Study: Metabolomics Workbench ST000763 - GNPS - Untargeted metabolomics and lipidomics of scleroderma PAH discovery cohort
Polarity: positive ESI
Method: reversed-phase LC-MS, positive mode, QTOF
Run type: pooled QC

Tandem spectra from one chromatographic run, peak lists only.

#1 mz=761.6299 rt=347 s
184.0734|26.73;703.5735|100.00;
761.6210|16.91

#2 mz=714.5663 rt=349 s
184.0729|37.37;542.4890|22.36;
573.4854|93.11;666.4822|39.28;
703.5740|100.00

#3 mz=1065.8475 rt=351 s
184.0704|14.34;666.4673|13.23;
666.5024|4.41;703.5781|100.00;
725.5585|72.80;756.5675|4.70;
782.5815|19.71;804.5510|4.85;
1065.8435|54.39

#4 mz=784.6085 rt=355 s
125.0000|4.13;184.0734|100.00;
185.0765|43.67;186.0779|19.30;
782.0718|5.60

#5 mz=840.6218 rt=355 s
184.0740|14.27;782.5695|100.00

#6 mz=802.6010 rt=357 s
184.0724|26.66;619.4678|39.82;
743.4586|43.19;744.5532|100.00

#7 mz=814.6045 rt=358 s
184.0728|17.21;342.3063|4.17;
627.5330|10.62;628.5351|13.67;
629.5403|74.31;673.5211|7.85;
756.5525|100.00

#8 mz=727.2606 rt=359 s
59.0635|4.59;146.9815|4.83;
184.0717|6.59;543.4880|9.89;
544.5053|47.86;586.4852|6.31;
667.4556|4.98;667.5032|8.61;
668.4976|100.00;725.5583|9.99

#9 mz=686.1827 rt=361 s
207.0338|5.78;223.0620|14.27;
266.9991|8.98;281.0501|33.28;
297.0822|12.74;341.0169|5.59;
355.0705|80.13;371.1019|52.78;
373.0806|5.69;429.0866|14.67;
669.1539|4.84;686.1823|100.00

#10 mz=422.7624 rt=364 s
367.1956|100.00;419.2563|5.14;
422.7621|31.47

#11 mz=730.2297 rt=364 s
184.0731|100.00;185.0748|11.22

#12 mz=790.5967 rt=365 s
184.0731|48.89;605.5460|6.55;
649.5153|9.36;732.5515|100.00

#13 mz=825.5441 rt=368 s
184.0707|72.25;226.0788|7.24;
642.5361|12.20;766.5115|30.00;
767.5784|100.00;783.5539|21.90;
808.5687|27.38;809.0443|13.69

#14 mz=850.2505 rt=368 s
223.0626|3.00;266.9987|4.48;
281.0503|9.89;297.0839|4.33;
341.0186|13.05;355.0688|40.43;
371.1008|27.47;389.1125|1.79;
415.0311|1.73;429.0887|14.36;
445.1199|16.06;503.1019|5.64;
519.1335|4.07;815.2145|13.49;
850.2475|100.00

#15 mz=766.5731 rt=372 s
184.0730|20.98;581.5443|2.44;
623.5005|3.86;624.5072|6.35;
625.5087|49.76;758.5674|48.66;
766.5639|100.00

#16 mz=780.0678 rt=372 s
184.0725|58.00;185.0766|6.83;
575.5007|6.88;597.4873|26.00;
721.4767|34.76;758.5693|65.52;
759.5690|100.00;760.5753|44.33;
780.0576|4.39

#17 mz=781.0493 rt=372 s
146.9825|15.22;184.0729|60.04;
185.0754|4.39;575.5046|24.04;
576.5170|6.43;597.4829|78.50;
598.4890|40.64;721.4736|100.00;
722.4820|52.74;758.5671|33.92;
759.5773|25.34;760.5691|28.19;
761.5577|4.17;761.5787|7.48;
779.0344|5.17

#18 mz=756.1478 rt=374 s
184.0726|100.00;185.0742|6.07

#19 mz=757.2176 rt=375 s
184.0730|100.00;185.0768|14.74

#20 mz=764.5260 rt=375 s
579.5331|94.14;623.5019|86.82;
764.5294|100.00

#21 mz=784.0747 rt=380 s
184.0728|100.00;782.0773|6.94

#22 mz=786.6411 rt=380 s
125.0003|6.19;184.0730|100.00;
185.0762|53.17;186.0777|26.53;
784.0809|9.53

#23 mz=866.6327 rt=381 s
184.0730|11.33;808.5820|100.00;
866.6361|26.71

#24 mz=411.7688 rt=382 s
86.0972|4.42;124.9986|6.02;
295.1878|7.12;319.1941|100.00;
321.2103|17.24;345.2095|29.47;
411.7694|33.15

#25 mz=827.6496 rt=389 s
184.0733|23.43;185.0731|1.06;
463.3264|8.93;465.3469|0.95;
768.5792|2.43;769.5815|15.37;
809.6550|4.59;827.6548|100.00

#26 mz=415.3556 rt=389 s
57.0770|3.96;135.0765|7.32;
151.0757|59.86;162.9456|7.46;
163.0721|2.68;175.1121|3.70;
177.0921|20.62;189.1252|2.89;
191.1040|19.48;205.1177|18.32;
264.2657|4.39;275.1896|3.48;
322.2340|5.02;376.2763|19.48;
385.2806|62.99;415.3552|100.00

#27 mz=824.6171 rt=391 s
184.0733|19.81;766.5732|77.59;
824.6098|100.00

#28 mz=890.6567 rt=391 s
184.0720|10.14;236.2379|8.23;
524.2986|7.87;530.5271|10.13;
548.5342|33.97;548.5531|8.05;
566.5482|13.71;606.5626|17.17;
656.5527|11.13;734.5663|10.68;
773.5789|9.28;786.4899|5.10;
791.5649|16.20;830.5203|9.90;
830.5531|4.66;830.5889|5.39;
831.4952|5.83;832.5715|16.76;
872.6447|64.18;873.5685|6.57;
873.6387|4.78;890.6494|100.00

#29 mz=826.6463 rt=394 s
184.0727|14.05;768.5864|100.00;
826.6364|30.88

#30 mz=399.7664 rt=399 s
163.0153|4.63;295.1969|14.50;
321.2096|100.00;399.7703|26.12

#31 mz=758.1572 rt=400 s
184.0733|100.00

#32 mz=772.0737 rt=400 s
184.0730|82.13;185.0743|9.43;
504.3371|4.26;577.5183|5.25;
599.4986|9.10;723.4908|12.56;
724.4919|8.97;760.5800|100.00;
761.5868|77.41;772.0727|20.87

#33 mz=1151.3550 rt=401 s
184.0722|7.98;723.4905|12.21;
760.5817|94.63;761.5800|9.28;
782.5637|100.00;783.5676|4.99;
1151.3586|51.56

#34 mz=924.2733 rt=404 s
223.0586|2.18;267.0010|1.96;
281.0539|5.72;341.0160|8.09;
355.0704|30.83;371.0991|20.26;
429.0840|22.33;445.1202|15.08;
503.1128|3.35;519.1390|2.22;
667.1685|2.77;784.5947|2.55;
792.6704|2.01;836.5786|3.76;
836.5986|2.16;837.6016|4.32;
889.1875|2.42;889.2183|6.29;
889.2518|6.78;890.6357|3.00;
890.6738|4.65;924.2637|100.00

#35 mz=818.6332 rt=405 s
184.0736|62.25;760.5820|100.00;
810.5992|7.93

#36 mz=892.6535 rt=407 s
184.0732|10.45;526.3267|17.83;
651.5263|9.57;652.5398|45.18;
793.5527|52.25;810.5887|16.78;
832.5660|10.24;834.5900|100.00;
834.6420|8.90;835.5662|6.19;
835.6110|5.42;874.6369|4.75;
892.6528|36.41

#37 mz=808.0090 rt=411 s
184.0731|73.73;185.0755|6.46;
625.5142|17.43;749.5033|19.15;
749.5322|6.71;786.5944|83.20;
787.6006|100.00;788.6063|36.33

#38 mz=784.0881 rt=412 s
184.0728|100.00;185.0758|8.25

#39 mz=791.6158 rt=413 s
184.0732|6.62;185.0754|3.39;
186.0777|3.87;187.0809|1.53;
603.5445|0.53;605.5530|1.09;
606.5513|10.13;650.5186|2.76;
748.4995|1.04;774.5851|1.08;
786.5891|1.08;791.6105|100.00

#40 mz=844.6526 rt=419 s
184.0732|12.40;604.5368|4.04;
745.5577|5.21;786.5988|100.00

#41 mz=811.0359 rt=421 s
184.0730|100.00;786.5963|5.68;
787.6031|4.84;808.5862|7.33

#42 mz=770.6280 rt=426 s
184.0739|55.91;629.5506|100.00

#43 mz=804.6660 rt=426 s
184.0730|15.75;746.6016|100.00

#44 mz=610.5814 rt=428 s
59.0636|12.77;285.2695|0.94;
310.2495|2.46;311.2497|1.48;
311.2631|1.72;312.2594|3.45;
313.2535|1.48;313.2646|2.96;
337.2842|3.07;338.2822|4.61;
339.2763|1.54;340.2935|1.03;
355.0672|2.10;369.3518|12.48;
534.5236|5.48;575.4872|23.17;
575.5085|4.54;592.5618|4.75;
593.5012|3.74;593.5311|1.36;
610.5864|100.00

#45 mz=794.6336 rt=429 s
184.0735|100.00;526.3277|5.14;
653.5484|88.66

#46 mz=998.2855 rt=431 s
221.0847|0.97;223.0623|1.25;
266.9980|1.82;281.0508|5.30;
297.0787|0.83;341.0145|5.42;
355.0693|17.41;371.0998|20.21;
415.0355|1.22;429.0865|13.43;
445.1185|12.84;503.1082|6.60;
519.1359|2.43;725.1548|0.92;
947.2164|1.34;963.2496|9.89;
998.2839|100.00

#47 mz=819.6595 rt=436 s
579.5314|100.00;720.5514|78.60;
759.5019|12.47;760.5303|8.95;
761.5844|10.70

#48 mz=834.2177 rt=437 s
184.0741|1.92;223.0659|2.99;
266.9967|3.88;281.0516|6.31;
297.0796|2.08;341.0173|5.82;
355.0699|26.68;371.1009|29.86;
429.0897|11.11;445.1190|13.55;
447.0976|1.67;650.5842|12.26;
651.5826|5.26;774.5748|11.80;
775.5817|9.03;804.0710|1.57;
834.2128|100.00

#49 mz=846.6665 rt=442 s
184.0732|13.39;788.6135|100.00

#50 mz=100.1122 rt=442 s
53.0427|4.17;55.0579|100.00;
83.0876|73.68;100.1139|56.64

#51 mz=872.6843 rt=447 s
184.0729|13.70;814.6311|100.00

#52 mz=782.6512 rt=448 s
184.0734|43.86;262.2533|18.92;
584.5751|11.11;599.5007|4.49;
602.5852|44.55;620.5963|6.30;
641.5792|6.07;723.4906|6.39;
764.6376|100.00

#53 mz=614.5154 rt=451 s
83.0884|10.00;100.1129|100.00;
281.0200|28.72;313.2720|6.28;
316.2803|9.46;338.2816|10.87;
339.2921|4.35;340.2717|6.54;
563.3486|18.23;563.3685|8.42;
577.5077|21.30;579.3754|35.56;
579.5032|9.96;579.5325|22.34;
596.4148|8.66;597.4717|5.78

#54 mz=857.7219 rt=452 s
184.0730|19.27;799.6653|100.00

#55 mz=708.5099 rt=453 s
439.2018|4.05;495.2648|21.03;
551.3264|25.39;607.3887|40.70;
663.4523|81.74;708.5099|100.00

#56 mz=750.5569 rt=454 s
88.0767|1.89;88.1138|21.03;
184.0729|1.44;495.2629|3.92;
551.3266|6.33;607.3895|10.99;
663.4521|23.55;748.1597|1.76;
750.5463|100.00

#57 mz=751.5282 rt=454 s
88.0770|9.15;88.1140|100.00;
89.1172|15.22;495.2635|6.39;
496.2690|10.61;551.3300|8.43;
552.3316|21.72;607.3939|10.17;
608.3932|44.86;663.4510|13.40;
664.4551|97.91;749.1501|10.22

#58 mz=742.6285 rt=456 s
55.0588|0.91;83.0867|1.04;
100.1135|19.37;164.0106|0.81;
184.0734|12.45;337.2732|6.45;
406.3087|3.74;601.5056|1.82;
601.5430|4.62;627.5420|0.80;
683.4979|1.52;689.4924|4.03;
707.5035|2.78;725.5429|1.14;
742.6314|100.00

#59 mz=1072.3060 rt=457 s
221.0865|1.56;223.0649|0.86;
281.0514|3.69;297.0823|1.27;
341.0164|3.15;355.0711|11.07;
371.1014|12.25;415.0430|1.34;
429.0853|9.17;445.1204|8.45;
503.1067|5.08;519.1379|2.36;
577.1309|1.56;799.1869|1.84;
815.1938|1.86;1021.2487|2.08;
1037.2644|8.83;1072.3052|100.00

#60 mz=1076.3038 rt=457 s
267.0016|3.46;282.0514|2.54;
341.0205|4.47;355.0684|8.84;
357.0721|5.72;358.0665|1.72;
371.1036|10.05;372.1093|3.21;
373.0958|4.10;417.0374|3.71;
429.1058|2.82;430.0838|6.28;
431.0971|4.40;432.0904|5.04;
433.0833|2.52;445.1263|3.20;
449.1149|1.93;505.0959|3.40;
506.1199|3.07;1041.2570|17.80;
1041.2961|1.95;1076.2971|100.00

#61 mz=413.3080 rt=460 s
82.0698|1.41;100.1148|6.49;
101.1159|4.70;162.9483|13.44;
184.0748|1.41;222.0213|4.64;
264.2677|10.66;281.1860|1.74;
308.1965|1.82;378.3029|3.03;
404.3049|23.93;404.3163|6.26;
413.3122|100.00

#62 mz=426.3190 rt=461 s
86.0999|0.99;100.1132|3.45;
118.9224|1.25;136.9286|0.81;
162.9466|11.10;184.0725|2.27;
222.0213|3.74;264.2680|12.15;
307.2013|0.67;396.7786|0.57;
404.3185|1.51;417.3120|13.96;
426.3180|100.00

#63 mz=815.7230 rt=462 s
184.0727|100.00;185.0759|42.10;
186.0773|15.94;797.6765|10.72;
813.0818|4.34
